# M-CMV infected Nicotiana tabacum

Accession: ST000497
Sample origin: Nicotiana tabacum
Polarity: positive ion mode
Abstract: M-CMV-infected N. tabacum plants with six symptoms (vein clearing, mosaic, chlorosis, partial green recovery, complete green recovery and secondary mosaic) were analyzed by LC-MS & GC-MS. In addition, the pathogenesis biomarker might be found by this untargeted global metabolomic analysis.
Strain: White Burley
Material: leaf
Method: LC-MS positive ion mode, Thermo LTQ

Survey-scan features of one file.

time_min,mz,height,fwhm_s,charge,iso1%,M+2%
3.90,456.4,2.4e4,2,-,-,-
3.90,467.9,1.6e4,4,-,-,-
3.91,373.1,5.0e4,3,-,-,-
3.91,756.6,1.5e4,4,1,62,-
3.92,171.1,5.3e4,3,-,-,-
3.92,395.3,3.6e4,2,-,-,-
3.92,250.2,1.9e4,3,-,-,-
3.92,620.1,1.7e4,3,-,-,-
3.92,386.2,1.4e4,2,-,-,-
3.93,193.2,4.3e4,2,-,-,-
3.93,511.2,1.4e4,7,-,-,-
3.93,604.3,1.4e4,4,-,-,-
3.94,319.2,6.1e4,2,-,-,-
3.94,476.5,3.0e4,2,-,-,-
3.94,477.5,2.8e4,3,1,42,-
3.94,969.3,1.5e4,3,-,-,-
3.95,362.2,2.4e4,3,-,-,-
3.95,341.3,1.8e4,3,-,-,-
3.95,363.2,1.7e4,3,-,-,-
3.95,339.3,1.4e4,3,-,-,-
3.95,581.7,1.4e4,3,-,-,-
3.96,356.3,3.6e4,3,-,-,-
3.96,293.4,3.3e4,2,-,-,-
3.96,316.3,2.0e4,3,-,-,-
3.96,357.3,1.9e4,3,-,-,-
3.96,463.3,4.2e4,4,-,-,-
3.96,351.2,4.0e4,2,-,-,-
3.96,355.4,2.9e4,2,-,-,-
3.96,317.3,2.5e4,2,-,-,-
3.96,352.2,2.2e4,2,-,-,-
3.96,464.2,2.1e4,13,-,-,-
3.96,340.3,1.9e4,3,-,-,-
3.96,361.4,1.8e4,3,-,-,-
3.96,310.2,1.7e4,4,-,-,-
3.96,306.1,1.5e4,3,-,-,-
3.97,463.6,5.0e4,5,-,-,-
3.97,189.1,4.3e4,3,-,-,-
3.97,238.1,3.5e4,3,-,-,-
3.98,489.6,2.1e4,8,-,-,-
3.98,441.1,1.5e4,3,-,-,-
3.98,327.3,1.4e4,3,-,-,-
3.98,465.0,1.4e4,3,-,-,-
3.98,307.2,1.4e4,3,-,-,-
3.98,218.2,3.6e4,3,-,-,-
3.98,213.1,3.2e4,5,-,-,-
3.98,496.4,1.6e4,2,-,-,-
3.98,521.3,1.5e4,6,-,-,-
3.98,390.0,1.4e4,3,-,-,-
3.99,303.3,5.7e4,3,-,-,-
3.99,326.3,3.8e4,3,-,-,-
3.99,606.3,1.5e4,3,-,-,-
4.00,625.2,7.1e4,2,-,-,-
4.00,300.3,6.8e4,2,-,-,-
4.00,604.2,6.1e4,2,-,-,-
4.00,624.5,5.0e4,3,-,-,-
4.00,528.1,2.8e4,3,-,-,-
4.00,602.1,2.4e4,2,-,-,-
4.00,262.2,2.2e4,3,-,-,-
4.00,527.4,1.7e4,5,-,-,-
4.00,621.3,1.7e4,2,1,51,-
4.00,620.2,1.6e4,3,-,-,-
4.00,522.3,1.5e4,4,-,-,-
4.00,404.3,1.4e4,3,-,-,-
4.01,212.0,4.9e4,3,-,-,-
4.01,323.3,3.0e4,3,-,-,-
4.01,242.1,2.8e4,2,-,-,-
4.01,538.3,1.4e4,3,-,-,-
4.01,421.3,1.3e4,4,-,-,-
4.01,398.5,2.2e4,2,-,-,-
4.01,536.0,1.7e4,8,-,-,-
4.01,399.2,1.5e4,3,-,-,-
4.01,394.3,1.4e4,6,-,-,-
4.02,839.7,5.9e4,2,1,72,23
4.02,839.2,2.9e4,4,-,-,-
4.02,286.4,2.2e4,4,-,-,-
4.02,290.1,1.9e4,3,-,-,-
4.02,289.2,1.7e4,3,-,-,-
4.02,504.7,1.5e4,3,-,-,-
4.03,282.1,4.7e4,2,-,-,-
4.03,296.0,4.4e4,4,-,-,-
4.03,366.2,2.1e4,2,-,-,-
4.03,225.2,6.9e4,2,-,-,-
4.03,224.1,6.2e4,3,-,-,-
4.03,189.4,5.1e4,2,-,-,-
4.03,308.2,4.1e4,3,-,-,-
4.03,346.2,3.3e4,2,-,-,-
4.03,247.2,3.3e4,3,-,-,-
4.03,226.3,2.8e4,3,-,-,-
4.03,313.3,1.8e4,3,-,-,-
4.03,381.4,1.3e4,4,-,-,-
4.04,129.0,2.0e4,35,-,-,-
4.04,372.3,1.3e4,9,-,-,-
4.05,475.9,3.8e4,3,1,43,-
4.05,230.1,1.7e4,5,-,-,-
4.05,80.2,1.5e4,6,-,-,-
4.05,296.7,1.4e4,3,-,-,-
4.05,438.3,1.4e4,6,-,-,-
4.05,108.0,1.4e4,15,-,-,-
4.05,246.2,4.4e4,3,-,-,-
4.05,459.2,4.1e4,3,1,39,19
4.05,295.6,3.6e4,3,-,-,-
4.05,481.4,3.6e4,3,1,48,-
4.05,147.1,2.9e4,15,-,-,-
4.05,413.4,2.2e4,4,-,-,-
4.05,408.1,1.6e4,7,-,-,-
4.05,524.6,1.6e4,4,-,-,-
4.05,414.5,1.5e4,3,-,-,-
4.06,622.1,2.2e4,2,1,38,-
4.06,805.3,2.1e4,4,-,-,-
4.06,368.2,2.1e4,3,-,-,-
4.06,806.7,1.7e4,3,1,67,-
4.06,245.3,1.6e4,4,-,-,-
4.06,903.8,1.3e4,5,-,-,-
4.06,520.5,1.3e4,2,-,-,-
4.07,292.3,4.2e4,3,-,-,-
4.07,317.3,2.9e4,2,-,-,-
4.07,133.0,2.6e4,21,-,-,-
4.07,339.4,2.4e4,2,-,-,-
4.07,340.3,2.3e4,3,-,-,-
4.07,194.1,2.3e4,4,-,-,-
4.07,101.0,2.0e4,38,-,-,-
4.07,318.2,2.0e4,2,-,-,-
4.07,334.3,1.8e4,4,-,-,-
4.07,502.0,1.7e4,4,1,44,-
4.07,373.3,1.6e4,4,-,-,-
4.07,549.3,1.4e4,5,-,-,-
4.07,876.3,1.4e4,3,1,79,-
4.07,861.8,1.3e4,4,-,-,-
4.08,192.1,2.9e4,5,-,-,-
4.08,454.5,1.4e4,3,-,-,-
4.08,347.3,1.3e4,6,-,-,-
4.08,86.4,4.6e4,11,-,-,-
4.08,308.2,3.0e4,2,-,-,-
4.08,175.1,1.7e4,4,-,-,-
4.08,705.2,1.4e4,3,-,-,-
4.08,327.2,1.3e4,4,-,-,-
4.09,981.5,2.1e4,2,1,66,-
4.09,393.2,1.4e4,2,-,-,-
4.10,235.1,3.8e4,4,-,-,-
4.10,518.1,1.9e4,3,-,-,-
4.10,162.1,1.7e4,15,-,-,-
4.10,826.4,1.7e4,6,1,73,-
4.10,441.5,1.4e4,6,-,-,-
4.11,94.1,3.8e4,88,-,-,-
4.11,790.6,3.3e4,3,1,44,-
4.11,242.1,3.5e4,4,-,-,-
4.11,294.4,2.7e4,2,-,-,-
4.11,404.4,2.3e4,5,-,-,-
4.11,841.1,2.2e4,4,1,40,-
4.11,269.2,1.9e4,5,-,-,-
4.11,519.2,1.6e4,3,-,-,-
4.11,179.0,1.5e4,4,-,-,-
4.11,504.5,1.3e4,4,-,-,-
4.12,244.0,5.6e4,2,1,27,-
4.12,268.1,3.0e4,2,-,-,-
4.12,249.1,2.4e4,2,-,-,-
4.12,840.6,2.1e4,2,-,-,-
4.12,875.4,1.8e4,3,1,56,-
4.13,298.3,4.6e4,2,-,-,-
4.13,528.3,1.7e4,3,-,-,-
4.13,297.1,1.5e4,4,-,-,-
4.13,273.2,1.3e4,7,-,-,-
4.14,208.0,3.8e4,2,-,-,-
4.14,231.2,1.7e4,11,-,-,-
4.14,127.1,2.0e4,26,-,-,-
4.15,303.5,3.6e4,10,-,-,-
4.15,354.3,1.4e4,5,-,-,-
4.15,477.4,1.3e4,3,-,-,-
4.16,233.2,3.8e4,3,-,-,-
4.16,251.2,2.6e4,3,-,-,-
4.16,492.5,1.4e4,4,-,-,-
4.16,515.4,1.4e4,2,-,-,-
4.16,394.4,1.3e4,5,-,-,-
4.17,485.4,1.5e4,4,1,52,-
4.17,546.5,1.5e4,4,-,-,-
4.17,531.3,5.9e4,2,1,52,-
4.17,305.2,5.2e4,3,-,-,-
4.17,525.5,5.1e4,2,1,32,-
4.17,757.6,2.6e4,2,1,69,-
4.17,751.5,2.2e4,2,-,-,-
4.17,392.3,2.2e4,3,-,-,-
4.17,484.3,2.2e4,3,-,-,-
4.17,340.2,2.0e4,3,-,-,-
4.17,345.4,1.8e4,2,-,-,-
4.17,585.2,1.8e4,2,-,-,-
4.17,441.4,1.6e4,2,-,-,-
4.17,584.3,1.6e4,3,-,-,-
4.17,762.3,1.5e4,2,-,-,-
4.17,569.3,1.5e4,2,-,-,-
4.17,538.3,1.4e4,4,-,-,-
4.18,105.2,5.5e4,2,-,-,-
4.18,752.2,5.5e4,2,1,60,26
4.18,309.1,5.3e4,2,-,-,-
4.18,969.0,5.2e4,3,1,80,-
4.18,295.2,4.3e4,3,-,-,-
4.18,805.3,3.9e4,4,-,-,-
4.18,389.3,3.8e4,2,-,-,-
4.18,483.4,3.4e4,3,-,-,-
4.18,216.2,3.2e4,3,-,-,-
4.18,299.3,3.1e4,2,-,-,-
